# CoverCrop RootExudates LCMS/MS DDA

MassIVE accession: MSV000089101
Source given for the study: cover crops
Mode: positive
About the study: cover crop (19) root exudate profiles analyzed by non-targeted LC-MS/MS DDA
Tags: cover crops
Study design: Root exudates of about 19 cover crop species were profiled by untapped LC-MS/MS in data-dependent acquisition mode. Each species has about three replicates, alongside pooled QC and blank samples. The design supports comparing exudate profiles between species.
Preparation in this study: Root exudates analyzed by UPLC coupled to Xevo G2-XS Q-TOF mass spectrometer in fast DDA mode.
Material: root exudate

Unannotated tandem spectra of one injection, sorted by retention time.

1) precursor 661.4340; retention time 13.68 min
117.0894 14
177.1248 10
337.0924 11
393.1612 10
602.4642 17
607.3774 10
607.5912 28
661.4400 100

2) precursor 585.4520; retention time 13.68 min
114.0872 49
131.0731 70
133.0866 57
135.0069 49
175.1093 51
177.1131 68
343.2274 57
371.2223 100
435.2811 51
489.4714 81
568.3577 65
568.4565 84

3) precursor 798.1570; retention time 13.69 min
99.0825 51
117.0901 49
186.1219 54
215.1430 90
257.1974 49
273.1753 51
447.2994 100
543.2878 49
599.2745 51
619.4383 59
717.9681 46
739.7082 46

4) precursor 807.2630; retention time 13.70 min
175.1318 38
251.1872 30
281.0676 100
308.2618 32
428.3510 36
448.4421 32
549.4114 29
647.3549 33
693.5131 32
734.4753 30
744.5130 30
772.5606 29

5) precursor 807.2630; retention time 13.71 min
252.1993 65
282.0555 58
371.1153 97
374.1095 87
400.3130 100
484.2209 77
505.1004 58
591.3810 77
671.4322 84
767.4063 90
790.5297 74

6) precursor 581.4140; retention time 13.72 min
116.1087 15
124.1158 11
131.0667 10
157.1390 10
209.1024 10
233.1888 9
297.2197 23
325.2989 11
373.2527 10
428.3484 13
447.3911 10
488.2451 11
554.3247 12
554.3411 12
581.4176 100

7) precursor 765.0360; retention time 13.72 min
117.0974 53
137.1046 70
146.1037 40
176.1450 40
233.1783 38
241.2197 43
311.3300 43
314.2588 53
329.2971 47
369.3673 43
424.2042 100
480.3605 43
510.3950 74
535.3580 87
635.3583 40
641.9418 45
665.4865 45
674.6099 40
702.4252 57
719.2491 70
738.4244 53

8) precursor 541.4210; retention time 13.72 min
105.0706 24
133.0822 68
133.0906 100
201.1442 24
226.2156 28
252.1698 27
327.2102 52
329.2095 28
355.1406 29
401.6502 31
436.2657 24
461.2804 31

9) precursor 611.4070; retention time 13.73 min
107.0502 77
172.9769 87
327.2082 84
419.4008 87
426.2222 65
443.1686 65
497.0091 81
524.5070 61
529.9760 100
555.2910 65
555.3325 58
563.0001 65
569.8196 65
570.4579 58
577.4839 65

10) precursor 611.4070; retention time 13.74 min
133.0862 31
251.1605 100
253.1886 30
276.1264 31
357.0663 26
401.3344 25
443.1774 26
487.9633 27
509.4595 23
531.1032 23
536.1320 23
565.5273 31
577.4883 25

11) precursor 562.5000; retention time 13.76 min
89.0590 19
91.0580 19
95.0824 18
128.1071 23
161.1366 21
165.1701 47
198.1934 17
217.2051 17
219.1171 17
245.2159 38
245.2293 45
263.2407 49
265.2551 21
280.2725 100
291.2021 26
298.2762 17
360.3037 38
381.3505 21
429.1476 22
521.3846 17
536.4646 27
544.5085 17

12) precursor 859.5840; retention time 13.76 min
159.1390 5
193.1028 6
249.2195 5
350.2386 11
423.7762 7
438.3536 6
441.2935 5
442.3067 19
466.2537 7
544.8807 8
599.5497 10
611.9184 7
633.4694 7
639.5320 8
646.0948 16
780.0527 6
859.5784 100

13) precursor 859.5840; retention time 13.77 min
218.0986 17
441.3006 100
522.5072 19
562.4168 17
570.4280 27
590.3080 17
649.2511 17
764.5878 18
774.6373 25
776.1246 17
785.4802 18
843.3451 21

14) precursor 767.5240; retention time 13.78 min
151.1031 7
198.9834 4
334.0011 5
359.2803 5
371.2304 5
480.1349 5
619.3912 6
623.4379 5
694.4727 6
760.6661 5
767.5236 100

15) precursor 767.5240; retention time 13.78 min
179.1151 18
198.9757 7
215.1740 10
312.7594 7
399.3170 21
465.3763 9
467.3602 7
539.4177 10
561.3895 10
612.9086 9
767.5145 100

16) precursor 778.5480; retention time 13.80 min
99.1164 4
115.0713 4
175.1336 4
189.1560 5
255.2079 6
430.2907 6
474.3518 4
564.5635 4
709.5756 5
778.5518 100

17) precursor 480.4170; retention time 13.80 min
82.0623 8
82.0680 7
83.0431 4
100.0758 8
111.0471 11
128.0717 54
128.0834 8
129.0756 3
177.1200 19
182.1458 5
182.1571 7
210.0968 3
210.1488 100
211.1546 27
213.1221 4
266.2528 4
283.1870 3
307.2665 6
380.3380 3
441.2837 7
441.3090 13
463.3262 3

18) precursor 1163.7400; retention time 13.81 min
682.6400 100
1046.3029 30

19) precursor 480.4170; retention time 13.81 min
100.1140 5
110.0611 5
111.0479 14
111.0732 9
128.0727 40
182.1550 15
183.1471 4
210.1499 100
211.1499 9
211.1582 10
320.1736 6
441.3087 10

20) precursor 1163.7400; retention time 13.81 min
489.3231 58
765.4255 79
778.5360 55
838.0634 100

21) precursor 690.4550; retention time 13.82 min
99.0825 39
133.0863 43
235.1172 50
255.1590 46
360.2519 39
575.4854 43
599.5463 43
627.4173 39
628.5538 41
672.4130 100

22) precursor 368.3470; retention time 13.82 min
69.0673 29
74.0584 40
87.0494 69
102.0918 100
105.0716 50
116.1088 56
137.0568 31
144.1422 32
147.1190 29
149.0557 26
177.0845 35
214.0771 35
215.2163 35
221.1144 26
226.1659 31
249.1550 40
253.1551 26
256.1174 28
271.1530 35
296.1518 40
336.1163 50
350.1481 28

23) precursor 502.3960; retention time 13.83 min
135.0791 11
137.0620 10
207.0846 16
230.1531 10
250.1403 12
255.2248 34
277.1695 40
277.1815 22
281.0473 9
293.2149 10
295.1701 100
295.1885 16
296.1729 9
296.1901 14
297.1702 13
385.1619 9
430.3631 14
448.4023 11
466.3394 12

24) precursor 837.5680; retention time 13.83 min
117.0898 3
132.1027 3
226.1809 2
291.2287 3
327.7823 4
404.3731 4
413.2611 4
521.3736 3
539.3735 2
654.1367 2
694.4801 2
736.3778 3
753.4738 2
795.5820 3
801.6181 3
820.2216 2
837.5715 100

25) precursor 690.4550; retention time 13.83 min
147.1175 40
161.1049 45
175.1317 52
240.2071 32
369.3661 45
457.1033 30
504.3140 42
507.2364 30
601.8668 50
603.4490 35
608.9889 30
645.4706 72
645.5344 30
650.3977 40
662.4371 100

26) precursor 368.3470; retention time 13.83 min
102.0899 53
135.1163 58
186.1868 92
214.2243 97
225.2223 50
240.1891 50
242.2451 58
243.1253 56
342.2065 72
351.3934 94
354.2351 100
366.3742 78

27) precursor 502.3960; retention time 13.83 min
69.0698 15
109.0632 23
109.1021 15
135.0805 37
135.0886 32
157.0895 15
166.1205 16
229.1563 15
277.1515 16
277.1685 49
295.1688 100
295.1826 42
295.1947 23
379.8038 16
434.3531 26
457.7460 19
461.3662 23
466.3626 16

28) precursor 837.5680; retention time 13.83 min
332.2356 5
341.3374 4
356.2967 3
445.3553 3
453.7836 5
469.3536 3
685.4569 3
753.4855 4
837.5644 100

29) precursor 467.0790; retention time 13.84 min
100.0751 37
133.0917 31
169.0466 31
177.1013 28
182.1135 28
211.1823 72
227.2208 56
239.1716 100
423.3481 31
423.3771 34
458.5320 33

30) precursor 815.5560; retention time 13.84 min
82.0818 5
262.1599 2
605.1420 3
734.9751 2
774.2233 2
800.1859 2
808.3573 2
815.5592 100

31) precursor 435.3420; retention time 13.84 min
88.0835 7
98.0628 7
109.0997 12
149.1345 10
200.0855 5
207.2030 7
219.1207 7
229.2017 6
270.2156 6
300.2419 5
312.3283 30
313.3237 14
385.3934 6
394.3847 7
394.4057 100
394.4203 51
395.3985 5
395.4284 33
417.0432 5
417.3286 7
435.3416 12

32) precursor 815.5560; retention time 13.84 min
176.1337 1
205.1432 1
341.1292 2
418.2114 3
485.7141 2
492.1288 2
530.4598 1
531.2873 2
699.4254 2
753.7570 2
756.6145 1
759.5075 3
769.5158 1
793.7610 2
799.9003 1
801.7645 2
815.5582 100

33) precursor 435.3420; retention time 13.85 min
71.0862 4
109.1006 4
133.0851 5
149.1364 8
149.1431 11
171.0908 7
177.1648 4
178.1668 5
183.1218 4
203.1544 4
257.1859 5
261.2614 8
299.2789 5
305.0994 6
312.3245 26
312.3380 4
377.1677 4
394.3152 6
394.4036 100
395.4086 29
435.3449 13

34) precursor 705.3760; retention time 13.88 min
217.0485 1
285.1981 1
341.0239 2
348.2939 2
355.0600 2
355.2219 2
372.0915 2
382.3482 1
492.4469 2
551.4053 1
568.4033 2
620.5042 1
621.0615 2
663.3951 2
663.4442 2
670.6110 1
705.3862 100

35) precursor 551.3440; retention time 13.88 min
95.0850 51
95.0915 56
135.1163 42
195.1340 44
227.2131 51
283.1711 53
289.0332 91
293.2121 70
296.2663 65
298.3659 42
306.1935 46
323.9756 42
381.1837 42
383.1488 42
489.4648 100
511.3153 46

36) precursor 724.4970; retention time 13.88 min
207.2004 4
236.1286 5
243.1575 5
367.7462 4
390.1520 4
397.1892 4
481.1776 6
494.3985 6
495.2612 4
521.2159 8
549.3118 4
557.3942 5
567.3271 17
623.3870 30
623.4097 5
624.3814 6
625.3853 4
661.4365 5
679.4526 100
679.5480 4
680.4248 12
680.4525 35

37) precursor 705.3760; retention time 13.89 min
249.1517 53
253.2091 64
341.0137 50
357.0880 56
357.1418 50
418.2607 100
429.0990 67
461.4300 83
518.8457 78
551.3329 56
607.3878 50
608.4066 75
614.3762 50
663.4537 86

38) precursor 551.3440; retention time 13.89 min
87.0498 83
133.0851 50
157.1006 57
189.0992 59
239.1569 61
308.1666 56
310.2170 41
335.2132 37
383.1261 35
383.1429 52
384.2002 46
423.3228 35
425.3867 43
444.4113 37
465.0227 33
489.3687 35
491.5358 100
496.2740 33
505.3200 93

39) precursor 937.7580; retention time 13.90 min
115.0736 6
231.1608 5
397.2559 4
447.2739 6
448.2985 5
542.9371 6
623.4146 5
716.4979 4
937.7476 100

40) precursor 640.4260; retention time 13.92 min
161.1214 48
240.8563 45
261.1547 73
320.1418 100
344.2231 45
390.2086 50
423.1994 41
473.3328 55
509.8170 41
595.4960 41
605.4882 48

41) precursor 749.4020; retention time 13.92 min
159.0900 3
223.2064 2
248.1298 2
293.7471 2
419.1123 3
425.2363 2
450.3690 5
470.0750 2
584.4669 2
589.4832 2
623.9421 2
668.9449 2
703.5146 7
713.5652 3
722.7908 2
749.4099 100

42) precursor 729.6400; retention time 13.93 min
304.2688 50
320.2210 36
328.1998 32
341.2830 71
349.2538 36
359.1411 34
429.0798 34
481.3355 36
502.2422 39
502.7967 43
516.5289 36
553.9139 77
562.2842 34
564.4957 43
618.0721 37
667.5468 100

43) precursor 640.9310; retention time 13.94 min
131.0712 54
151.1127 49
178.1138 100
228.1847 51
336.1110 57
420.0806 57
509.3518 62
517.9537 57
573.2314 54
580.3016 92
636.0461 49

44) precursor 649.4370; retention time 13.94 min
93.0778 100
150.1367 51
223.1310 51
253.2166 69
254.2544 69
343.1455 51
363.1743 60
467.3049 57
495.2460 83
537.2691 57
538.2722 71
542.3591 57
567.9247 60
593.3112 51
594.3168 54
594.3382 51
601.4005 54
604.3861 51

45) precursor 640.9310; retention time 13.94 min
121.1091 7
195.0111 4
219.1113 8
247.2414 4
253.2164 4
303.1892 4
390.2667 4
411.7722 4
450.2974 4
478.4984 4
568.3804 6
577.4643 4
578.4794 4
597.4329 3
621.9031 3
640.9395 100

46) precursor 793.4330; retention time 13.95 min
99.0809 4
175.1404 8
211.1489 3
233.1815 4
369.3806 5
389.2596 10
522.4580 9
776.4822 3
793.4283 100

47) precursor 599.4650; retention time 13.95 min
89.0631 31
133.0859 100
157.1202 23
192.1120 31
267.9071 42
278.0665 26
363.3642 50
396.2512 26
404.3357 45
496.1932 26
507.4200 59
541.4065 24
558.3693 32
559.4288 23
563.3458 23
563.3812 29
572.3492 23

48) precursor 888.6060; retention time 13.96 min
186.1249 6
217.1485 7
675.4443 8
723.3672 5
772.0170 6
782.6541 5
845.6552 5
888.6053 100

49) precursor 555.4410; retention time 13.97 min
133.0844 100
177.1103 61
177.1218 49
207.0396 35
225.0432 27
252.1731 34
257.0788 23
328.2054 29
509.3090 23

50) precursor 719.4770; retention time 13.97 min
81.0335 80
204.1789 100
235.1112 60
248.1237 70
369.2233 60
385.1880 67
422.3818 90
506.4240 63
539.1052 67
562.4332 60

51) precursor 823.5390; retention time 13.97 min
101.0610 14
117.0912 13
117.1019 28
270.7052 17
349.2757 36
400.2766 13
579.5073 23
661.5027 22
683.4818 13
698.4642 16
823.5285 100

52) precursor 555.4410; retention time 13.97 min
89.0588 47
89.0639 41
133.0864 100
341.3073 39
357.1571 37
388.1762 78
467.4505 45

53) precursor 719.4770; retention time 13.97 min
322.1986 11
375.1447 13
450.8961 11
506.3000 22
549.0121 52
554.4307 13
564.5953 14
617.5684 21
619.3758 11
638.9562 10
657.4606 22
717.9152 10
719.4717 100

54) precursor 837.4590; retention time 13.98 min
71.0752 6
113.1227 6
127.1517 7
298.7454 8
331.8694 7
341.3556 12
485.4555 5
566.3670 5
670.3681 7
680.5979 19
700.4979 5
746.9414 6
756.9338 5
822.7820 5
837.4639 100

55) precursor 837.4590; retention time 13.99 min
233.1774 5
246.9552 8
253.2865 5
300.0707 5
329.1151 14
357.0567 4
381.7437 6
422.8795 4
431.2624 4
488.0752 4
497.0674 4
512.8705 4
573.3073 4
670.4095 4
727.9368 5
785.2133 6
818.6692 5
837.4634 100

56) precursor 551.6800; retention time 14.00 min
95.0890 49
130.0829 44
198.1291 42
226.1518 53
263.1929 56
314.8382 51
365.4022 84
383.0586 100
433.2334 40
469.3747 73
469.9491 56
491.4997 40
511.1623 51
541.4131 40

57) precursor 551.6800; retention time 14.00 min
60.0443 7
87.0443 7
89.0570 7
133.0832 7
202.0975 11
251.2776 8
469.3580 8
518.1921 14
527.6195 10
541.5574 8
542.1680 10
551.6875 100

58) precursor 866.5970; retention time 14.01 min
175.1337 5
255.1644 4
283.2950 4
341.3426 6
361.2274 6
385.3091 8
676.5886 5
677.0853 5
825.9188 4
827.2928 5
850.8843 6
866.5961 100

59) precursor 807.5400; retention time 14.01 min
233.1747 8
504.2501 11
540.4474 5
549.4964 5
747.5402 4
767.0094 4
807.5356 100

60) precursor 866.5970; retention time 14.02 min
245.0271 8
449.5355 7
465.3757 6
537.3615 6
593.3775 6
838.5037 10
863.2118 7
866.5984 100
